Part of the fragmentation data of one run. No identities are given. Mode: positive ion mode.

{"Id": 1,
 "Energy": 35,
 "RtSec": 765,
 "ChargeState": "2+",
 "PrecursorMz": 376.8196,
 "Mz": [173.4604, 296.8621, 198.8949, 354.4875, 314.9939, 311.0455, 438.7997, 206.7136, 167.8335, 124.7262, 188.7423, 142.9379, 162.1531, 184.6600, 173.5504, 107.9419, 123.8739, 119.0422],
 "h": [100, 100, 24, 19, 19, 18, 18, 18, 16, 16, 15, 15, 14, 14, 14, 13, 13, 12]}

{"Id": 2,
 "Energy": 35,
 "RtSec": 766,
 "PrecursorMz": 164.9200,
 "Mz": [164.9199, 107.4009, 161.6418, 116.3659, 61.7330, 105.2827, 65.4568, 55.7725],
 "h": [100, 55, 55, 53, 52, 50, 50, 50]}

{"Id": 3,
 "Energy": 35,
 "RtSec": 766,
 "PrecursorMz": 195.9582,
 "Mz": [73.0281, 77.0315, 151.8784, 90.0623, 114.0808, 78.9446],
 "h": [100, 74, 65, 65, 56, 55]}

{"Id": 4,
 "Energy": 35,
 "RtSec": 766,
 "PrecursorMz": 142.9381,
 "Mz": [129.0274, 98.2260, 52.8738, 51.4850, 70.8694, 80.3299, 60.9564, 72.5676, 57.1083],
 "h": [100, 98, 98, 86, 85, 82, 80, 80, 80]}

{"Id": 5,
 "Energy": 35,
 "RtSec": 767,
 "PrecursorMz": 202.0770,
 "Mz": [202.0769, 167.1487, 167.1404, 146.0350],
 "h": [100, 3, 3, 3]}

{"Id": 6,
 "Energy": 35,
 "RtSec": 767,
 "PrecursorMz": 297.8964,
 "Mz": [87.0437, 274.8802, 109.1005, 115.1199, 178.0893, 182.8217],
 "h": [100, 69, 61, 61, 58, 54]}

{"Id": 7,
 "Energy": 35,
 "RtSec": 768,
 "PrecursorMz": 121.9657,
 "Mz": [94.0646, 93.0567, 80.0491, 91.9677],
 "h": [100, 97, 65, 56]}

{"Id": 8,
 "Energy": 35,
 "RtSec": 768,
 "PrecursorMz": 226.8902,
 "Mz": [100.1115, 158.1852, 107.0611, 103.0242, 99.9176, 54.0174, 91.9252, 73.9319],
 "h": [100, 31, 29, 28, 28, 27, 24, 24]}

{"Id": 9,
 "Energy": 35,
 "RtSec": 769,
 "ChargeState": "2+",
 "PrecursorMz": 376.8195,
 "Mz": [173.4582, 296.8619, 521.6141, 198.8950, 199.2871, 499.9291, 142.9374, 195.8899, 285.3094, 260.2282, 181.1869, 277.3434, 154.1331, 154.2101, 136.5756, 116.8431, 118.9755, 125.7764],
 "h": [100, 78, 23, 21, 21, 21, 20, 20, 19, 19, 18, 17, 16, 16, 14, 13, 13, 13]}

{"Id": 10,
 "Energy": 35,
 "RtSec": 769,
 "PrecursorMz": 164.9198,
 "Mz": [164.9196, 89.5408, 57.5223, 158.2457, 51.7004, 51.0023, 76.6688, 53.5043, 50.6047, 104.7944, 124.8391],
 "h": [100, 38, 38, 37, 37, 36, 35, 35, 34, 34, 34]}

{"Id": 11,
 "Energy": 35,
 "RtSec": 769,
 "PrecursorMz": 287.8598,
 "Mz": [173.4581, 84.4695, 173.4659, 88.6409, 175.1609, 80.2497, 278.6617, 153.6702, 88.6647, 188.8301, 72.7770, 78.6599, 93.3301, 63.1586, 84.1725, 85.2333],
 "h": [100, 65, 61, 60, 58, 58, 58, 54, 54, 53, 52, 51, 51, 51, 48, 48]}

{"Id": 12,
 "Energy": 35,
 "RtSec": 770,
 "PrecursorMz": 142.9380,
 "Mz": [140.5153, 70.8893, 72.1300, 57.1324, 54.5995, 118.3716, 109.3221, 140.6363, 69.7259, 53.3175, 55.4235, 59.0177],
 "h": [100, 97, 96, 96, 91, 91, 90, 90, 88, 88, 86, 84]}

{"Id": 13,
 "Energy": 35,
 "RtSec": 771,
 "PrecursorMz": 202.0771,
 "Mz": [202.0767, 139.8856, 116.0280, 126.1000, 74.9262, 81.9013],
 "h": [100, 4, 3, 3, 3, 3]}

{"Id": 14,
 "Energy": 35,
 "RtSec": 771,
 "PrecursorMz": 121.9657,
 "Mz": [60.4268, 55.0917, 92.9987, 54.3300, 58.5568, 86.9249],
 "h": [100, 97, 96, 87, 86, 83]}

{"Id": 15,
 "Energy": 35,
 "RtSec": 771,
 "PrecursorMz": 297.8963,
 "Mz": [87.0436, 169.1207, 264.9681, 114.8512, 269.2183, 61.0109, 152.1212],
 "h": [100, 64, 61, 55, 53, 50, 48]}

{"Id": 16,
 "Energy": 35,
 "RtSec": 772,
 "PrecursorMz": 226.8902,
 "Mz": [100.1115, 55.0539, 145.9915, 144.9896, 136.8630, 196.1396],
 "h": [100, 58, 28, 28, 27, 25]}

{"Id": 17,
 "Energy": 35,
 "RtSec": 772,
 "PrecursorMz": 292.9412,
 "Mz": [101.0592, 111.0246, 180.1393, 232.8953, 128.0800, 261.0475, 169.0258],
 "h": [100, 55, 54, 52, 50, 50, 48]}

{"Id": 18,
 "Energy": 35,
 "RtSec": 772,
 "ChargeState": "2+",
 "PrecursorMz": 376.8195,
 "Mz": [173.4634, 296.8623, 570.2124, 322.5552, 302.2518, 155.8165, 153.1502, 246.2580, 204.1700, 186.5738, 125.1270, 118.2060, 140.9377, 144.1216, 130.6286, 121.8385, 121.8752, 135.9574],
 "h": [100, 41, 24, 24, 22, 22, 21, 21, 21, 21, 19, 18, 17, 17, 16, 15, 15, 15]}

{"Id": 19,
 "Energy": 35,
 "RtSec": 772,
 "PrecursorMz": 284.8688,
 "Mz": [164.9197, 203.9281, 89.0591, 66.0046],
 "h": [100, 23, 22, 18]}

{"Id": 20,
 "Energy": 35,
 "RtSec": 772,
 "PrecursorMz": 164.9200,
 "Mz": [164.9198, 64.4641, 154.4719, 62.1725, 70.7299, 113.4134, 82.8100, 88.2392],
 "h": [100, 72, 66, 66, 65, 65, 65, 61]}

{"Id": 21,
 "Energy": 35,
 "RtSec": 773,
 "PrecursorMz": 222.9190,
 "Mz": [73.0281, 76.9553, 189.9845, 62.0276, 133.9068],
 "h": [100, 38, 35, 35, 34]}

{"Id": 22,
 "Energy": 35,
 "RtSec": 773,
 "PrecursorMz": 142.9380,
 "Mz": [50.9318, 76.5096, 63.4554, 52.5171, 56.9261, 50.9752, 135.2200, 70.7456, 95.1607, 83.5627, 61.8699, 117.2839, 64.5104, 66.1227],
 "h": [100, 92, 92, 91, 90, 88, 83, 82, 82, 80, 80, 78, 77, 74]}

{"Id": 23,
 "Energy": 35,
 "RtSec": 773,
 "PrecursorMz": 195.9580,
 "Mz": [89.0593, 194.1420, 153.1528, 61.9948, 157.2027, 79.9089],
 "h": [100, 99, 93, 91, 90, 87]}

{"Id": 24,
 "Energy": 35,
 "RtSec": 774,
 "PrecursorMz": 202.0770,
 "Mz": [202.0768, 131.9561, 70.0927, 102.0910],
 "h": [100, 3, 3, 3]}

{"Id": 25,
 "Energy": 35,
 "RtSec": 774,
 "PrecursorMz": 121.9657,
 "Mz": [62.9285, 80.0489, 66.8934],
 "h": [100, 90, 70]}

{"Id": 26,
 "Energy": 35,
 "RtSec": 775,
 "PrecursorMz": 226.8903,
 "Mz": [100.1115, 55.0539, 209.1643, 104.9148, 84.0362, 90.9759],
 "h": [100, 44, 38, 30, 28, 26]}

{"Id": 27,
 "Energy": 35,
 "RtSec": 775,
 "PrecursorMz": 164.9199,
 "Mz": [74.8099, 74.1610, 67.7508, 164.9193, 121.8802, 118.2715, 74.2365, 119.2445, 106.5810, 55.4359, 73.2161],
 "h": [100, 96, 95, 92, 90, 89, 86, 85, 84, 81, 79]}

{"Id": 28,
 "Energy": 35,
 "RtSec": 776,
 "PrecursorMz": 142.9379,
 "Mz": [68.1304, 135.4545, 57.9678, 101.9967, 55.7800, 103.3020, 53.5592, 123.2443, 86.2854, 113.0582, 53.6968, 99.8307],
 "h": [100, 94, 93, 84, 83, 81, 81, 81, 77, 75, 75, 75]}

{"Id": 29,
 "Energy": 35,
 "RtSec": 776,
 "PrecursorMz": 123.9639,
 "Mz": [112.0388, 96.0437, 95.1075, 93.0090, 99.9202, 59.9564],
 "h": [100, 58, 55, 52, 49, 47]}

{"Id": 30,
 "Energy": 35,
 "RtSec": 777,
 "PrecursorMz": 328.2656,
 "Mz": [98.9836, 93.0361, 75.0257, 117.0725, 89.0592, 157.1064, 185.1980, 234.7348, 87.1065, 192.1794, 59.9167, 62.0073, 118.9322],
 "h": [100, 42, 33, 19, 18, 14, 13, 12, 12, 12, 11, 11, 10]}

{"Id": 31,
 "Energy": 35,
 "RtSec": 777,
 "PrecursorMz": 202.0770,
 "Mz": [202.0769, 135.1054, 147.9054, 138.8502, 103.0249],
 "h": [100, 4, 4, 3, 3]}

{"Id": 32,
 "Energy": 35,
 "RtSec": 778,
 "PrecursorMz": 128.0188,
 "Mz": [105.0029, 118.0341, 101.0142, 57.9844, 57.9825],
 "h": [100, 71, 67, 59, 56]}

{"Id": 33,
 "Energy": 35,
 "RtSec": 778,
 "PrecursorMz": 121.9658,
 "Mz": [93.0567, 108.9346, 72.1052, 94.0649, 59.0073],
 "h": [100, 38, 37, 36, 35]}

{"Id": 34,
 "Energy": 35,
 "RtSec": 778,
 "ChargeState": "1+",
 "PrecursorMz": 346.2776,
 "Mz": [93.0362, 304.2291, 75.0256, 117.0724, 164.9197, 286.2188, 61.9665, 60.0662],
 "h": [100, 77, 43, 39, 25, 18, 15, 14]}

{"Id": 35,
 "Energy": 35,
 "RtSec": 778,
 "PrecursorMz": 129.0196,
 "Mz": [107.1709, 70.3875, 70.0342, 62.3998, 85.7436, 65.4340, 117.2735, 52.5888, 97.4761, 57.2641, 106.6110, 81.5723, 54.4015, 76.8916, 61.6294],
 "h": [100, 95, 91, 89, 87, 86, 84, 81, 80, 78, 77, 75, 74, 73, 73]}

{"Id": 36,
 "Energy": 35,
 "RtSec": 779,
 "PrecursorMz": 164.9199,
 "Mz": [128.9701, 75.3517, 56.8328, 154.7429, 154.4521, 51.3261, 81.7783],
 "h": [100, 99, 90, 88, 82, 80, 79]}

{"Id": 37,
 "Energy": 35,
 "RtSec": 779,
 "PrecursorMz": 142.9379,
 "Mz": [123.6402, 78.4301, 67.4119, 91.3876, 55.1338, 70.0645, 86.8205, 68.9168, 76.2066, 78.8566, 53.5514, 79.3858],
 "h": [100, 89, 82, 82, 82, 81, 80, 80, 80, 79, 77, 70]}

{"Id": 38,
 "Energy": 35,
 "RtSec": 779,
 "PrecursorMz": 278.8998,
 "Mz": [219.0560, 149.0226, 201.0454, 164.9196, 223.0744, 57.0696, 173.0508, 131.9508, 177.1091, 174.1372, 61.9567],
 "h": [100, 52, 27, 19, 8, 8, 7, 5, 5, 5, 4]}

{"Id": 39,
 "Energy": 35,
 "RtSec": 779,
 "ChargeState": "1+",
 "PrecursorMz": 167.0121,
 "Mz": [118.0343, 146.0291, 128.0188, 100.0237, 136.0447, 105.0026, 53.0237],
 "h": [100, 34, 25, 24, 22, 12, 11]}

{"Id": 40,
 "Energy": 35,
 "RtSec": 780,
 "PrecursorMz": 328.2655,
 "Mz": [98.9836, 93.0361, 75.0257, 117.0724, 89.0591, 266.2098, 205.0029, 304.2286, 148.0676, 168.8374, 79.9582, 194.9809, 236.2047],
 "h": [100, 58, 33, 30, 24, 17, 17, 17, 17, 17, 15, 15, 14]}

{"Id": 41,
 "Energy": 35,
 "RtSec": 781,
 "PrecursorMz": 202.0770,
 "Mz": [202.0769, 53.0720, 197.0498, 92.9785, 99.0563, 68.9602],
 "h": [100, 4, 3, 3, 3, 3]}

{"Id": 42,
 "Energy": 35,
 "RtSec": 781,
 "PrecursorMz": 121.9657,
 "Mz": [94.0646, 62.9287, 111.1237, 64.0704],
 "h": [100, 74, 66, 65]}

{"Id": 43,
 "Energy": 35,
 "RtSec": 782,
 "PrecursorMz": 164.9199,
 "Mz": [59.0488, 164.9188, 99.0835, 136.1425, 76.0263, 122.0641, 104.1056],
 "h": [100, 89, 69, 64, 62, 57, 55]}

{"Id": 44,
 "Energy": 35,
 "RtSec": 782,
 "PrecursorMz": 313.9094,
 "Mz": [173.4646, 173.4548, 228.1619, 210.8826, 155.3728, 139.4395, 93.8132, 60.8542, 103.7512, 81.5477, 62.5907, 72.4294],
 "h": [100, 47, 29, 27, 27, 25, 24, 24, 23, 23, 22, 21]}

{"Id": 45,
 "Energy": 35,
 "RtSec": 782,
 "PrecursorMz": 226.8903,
 "Mz": [100.1116, 173.4621, 70.1229, 57.2045, 92.9760, 60.6138, 213.6282, 69.1693, 75.6659, 74.7602, 203.1247, 70.7044, 70.2967],
 "h": [100, 39, 26, 26, 25, 25, 24, 23, 23, 23, 22, 22, 19]}

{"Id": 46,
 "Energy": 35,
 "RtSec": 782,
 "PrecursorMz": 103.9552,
 "Mz": [62.9287, 58.0648, 96.7682, 54.8355, 103.9519, 58.4917],
 "h": [100, 87, 40, 32, 30, 30]}

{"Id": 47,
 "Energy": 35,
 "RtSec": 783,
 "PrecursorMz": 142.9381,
 "Mz": [96.6696, 137.2677, 93.1091, 56.6907, 118.9667, 100.6988, 72.9725, 51.4716, 110.2551, 68.6936],
 "h": [100, 98, 96, 95, 89, 88, 86, 80, 79, 75]}

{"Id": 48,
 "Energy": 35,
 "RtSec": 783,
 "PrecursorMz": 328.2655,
 "Mz": [98.9836, 93.0361, 75.0257, 89.0592, 117.0725, 176.0390, 300.3401, 66.0930, 108.9946, 226.8181, 82.9388],
 "h": [100, 44, 32, 27, 25, 13, 13, 12, 12, 12, 12]}

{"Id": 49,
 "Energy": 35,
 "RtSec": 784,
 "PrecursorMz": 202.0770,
 "Mz": [202.0768, 102.0907, 137.1637, 59.0518, 101.9728, 68.9105, 75.1094],
 "h": [100, 4, 3, 3, 3, 3, 3]}

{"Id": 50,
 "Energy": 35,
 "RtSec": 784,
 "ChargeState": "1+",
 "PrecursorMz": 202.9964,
 "Mz": [100.0238, 179.9803, 82.0133, 197.9909, 162.9399, 157.0483],
 "h": [100, 53, 17, 11, 9, 9]}

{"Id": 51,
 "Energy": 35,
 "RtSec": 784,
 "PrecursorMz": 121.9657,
 "Mz": [93.0569, 80.0493, 57.9519, 92.9974, 52.9602, 83.0524, 94.0649, 76.9592, 67.8840, 108.0400, 70.8777],
 "h": [100, 75, 68, 66, 66, 64, 64, 63, 63, 51, 51]}

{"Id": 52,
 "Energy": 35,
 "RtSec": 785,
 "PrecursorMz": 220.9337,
 "Mz": [173.4591, 90.9762, 53.6825, 138.7532, 57.9755, 105.6356, 85.4841, 90.5628, 71.2629, 164.4473, 73.2240, 72.6243, 72.3355],
 "h": [100, 41, 28, 26, 25, 24, 24, 23, 23, 22, 21, 21, 21]}

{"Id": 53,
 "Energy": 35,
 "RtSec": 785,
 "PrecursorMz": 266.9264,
 "Mz": [98.9835, 192.9104, 220.9804, 67.0538, 64.0234],
 "h": [100, 99, 96, 77, 70]}

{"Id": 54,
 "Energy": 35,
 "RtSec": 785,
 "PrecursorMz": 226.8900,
 "Mz": [100.1115, 90.9761, 159.8109, 55.0539],
 "h": [100, 42, 33, 31]}

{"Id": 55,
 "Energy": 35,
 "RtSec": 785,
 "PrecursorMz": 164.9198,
 "Mz": [61.6560, 84.3513, 55.0913, 157.0197, 140.7311, 80.1061, 67.5274, 62.4789, 54.3034],
 "h": [100, 88, 88, 86, 86, 85, 80, 78, 75]}

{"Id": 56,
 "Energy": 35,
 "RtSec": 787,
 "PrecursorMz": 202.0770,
 "Mz": [202.0768, 173.4606, 56.3162, 58.6889, 165.5969, 80.6865, 63.5681, 108.8487, 134.4218, 57.2019, 67.9445, 184.5427, 55.4552],
 "h": [100, 13, 3, 3, 3, 3, 3, 3, 3, 3, 3, 3, 3]}

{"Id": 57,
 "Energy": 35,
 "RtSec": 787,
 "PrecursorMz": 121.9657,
 "Mz": [94.0645, 93.0569, 62.9287, 80.0491],
 "h": [100, 53, 47, 47]}

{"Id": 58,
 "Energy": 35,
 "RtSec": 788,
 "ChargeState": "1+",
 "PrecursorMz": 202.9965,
 "Mz": [100.0238, 179.9803, 82.0133, 197.9903, 56.0082, 174.9757, 190.2237, 113.0498, 57.9773, 72.9329],
 "h": [100, 60, 29, 13, 12, 12, 12, 11, 11, 10]}

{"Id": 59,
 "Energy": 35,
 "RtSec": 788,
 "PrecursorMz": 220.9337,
 "Mz": [90.9761, 147.3607, 173.4635, 147.3519, 147.3694, 147.3433, 147.3788, 147.3344, 173.4558, 110.3641, 98.2234, 80.5458, 217.6042, 152.9341, 147.3268, 64.1405, 67.4219, 67.4197],
 "h": [100, 73, 65, 63, 59, 54, 49, 43, 37, 36, 35, 35, 34, 33, 33, 30, 29, 29]}

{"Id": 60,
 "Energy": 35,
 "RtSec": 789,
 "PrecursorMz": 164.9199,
 "Mz": [164.9196, 55.9062, 126.8772, 88.0968, 145.1262, 79.0001, 144.0891],
 "h": [100, 85, 85, 81, 81, 81, 75]}

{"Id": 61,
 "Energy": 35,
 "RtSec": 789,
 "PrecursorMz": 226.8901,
 "Mz": [100.1115, 95.0763, 128.0295, 146.1502, 114.9685, 121.0646, 114.9451, 57.9689, 106.9261],
 "h": [100, 36, 36, 35, 35, 32, 32, 32, 31]}

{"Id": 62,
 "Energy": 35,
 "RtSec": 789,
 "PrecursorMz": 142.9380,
 "Mz": [57.2516, 71.3135, 73.4767, 85.3808, 55.3571, 65.6732, 130.2015, 64.7219, 62.6659, 51.0463, 55.1301, 52.0927, 60.6873],
 "h": [100, 99, 93, 88, 84, 84, 80, 80, 73, 72, 70, 70, 67]}

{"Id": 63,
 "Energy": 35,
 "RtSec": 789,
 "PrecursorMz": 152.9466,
 "Mz": [107.0003, 102.0213, 130.0161, 88.9897, 108.0439, 120.0318, 147.1557, 130.8236, 53.9509, 113.0259],
 "h": [100, 96, 68, 64, 36, 33, 18, 16, 15, 15]}

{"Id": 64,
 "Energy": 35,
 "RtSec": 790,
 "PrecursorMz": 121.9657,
 "Mz": [62.9285, 63.9051, 94.0648, 80.0491],
 "h": [100, 92, 89, 88]}

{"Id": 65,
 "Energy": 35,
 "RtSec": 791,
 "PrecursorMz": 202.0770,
 "Mz": [202.0770, 102.0912, 85.0363, 155.8672],
 "h": [100, 3, 3, 3]}

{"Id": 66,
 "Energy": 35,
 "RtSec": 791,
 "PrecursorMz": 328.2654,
 "Mz": [98.9836, 93.0361, 75.0256, 117.0725, 89.0593, 136.0551, 240.7899, 220.1083, 166.9880, 141.8263, 62.9243],
 "h": [100, 39, 32, 22, 22, 15, 15, 15, 13, 12, 12]}

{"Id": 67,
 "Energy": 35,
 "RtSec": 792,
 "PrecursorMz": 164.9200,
 "Mz": [164.9197, 57.9749, 154.1370, 80.9900, 159.8334, 158.9360, 56.0255],
 "h": [100, 99, 88, 84, 81, 77, 71]}

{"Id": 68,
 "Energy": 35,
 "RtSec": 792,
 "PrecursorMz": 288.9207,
 "Mz": [171.1371, 90.9762, 57.0695, 93.9228],
 "h": [100, 89, 82, 31]}

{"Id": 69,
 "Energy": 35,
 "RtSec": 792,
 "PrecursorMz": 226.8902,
 "Mz": [100.1116, 209.1641, 223.9041, 64.9600, 119.0491, 213.9583],
 "h": [100, 28, 24, 22, 22, 22]}

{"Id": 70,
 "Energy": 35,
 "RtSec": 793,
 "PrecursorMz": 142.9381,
 "Mz": [55.0046, 63.6243, 78.3643, 104.2074, 133.7222, 86.6315, 55.5332, 85.1189, 61.6020, 106.1276],
 "h": [100, 94, 93, 87, 84, 83, 81, 79, 76, 73]}

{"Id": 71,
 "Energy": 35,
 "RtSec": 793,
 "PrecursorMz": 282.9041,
 "Mz": [89.0592, 133.0851, 261.3296, 170.0352, 121.0645, 246.8300, 70.0232, 106.9837],
 "h": [100, 49, 43, 40, 39, 36, 36, 33]}

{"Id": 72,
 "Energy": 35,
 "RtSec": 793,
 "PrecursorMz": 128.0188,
 "Mz": [65.4525, 55.4415, 125.6947, 117.1647, 106.5443, 125.0535, 110.1528],
 "h": [100, 88, 87, 86, 84, 80, 71]}

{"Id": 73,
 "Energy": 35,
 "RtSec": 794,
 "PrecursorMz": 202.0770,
 "Mz": [202.0768, 102.0907, 58.0096],
 "h": [100, 3, 3]}

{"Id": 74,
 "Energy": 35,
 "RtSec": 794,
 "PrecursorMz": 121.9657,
 "Mz": [93.0570, 82.0580, 113.9633, 80.0487],
 "h": [100, 75, 72, 60]}

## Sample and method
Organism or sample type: Homo sapiens
MS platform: Obitrap ID-X Tribrid
Run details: decomposition stage: Fresh; material: tibial bone; clinical group: deceased body donor; method: HILIC, positive ESI, metabolomics; time: 2-10 days (fresh, pre-placement)
Title: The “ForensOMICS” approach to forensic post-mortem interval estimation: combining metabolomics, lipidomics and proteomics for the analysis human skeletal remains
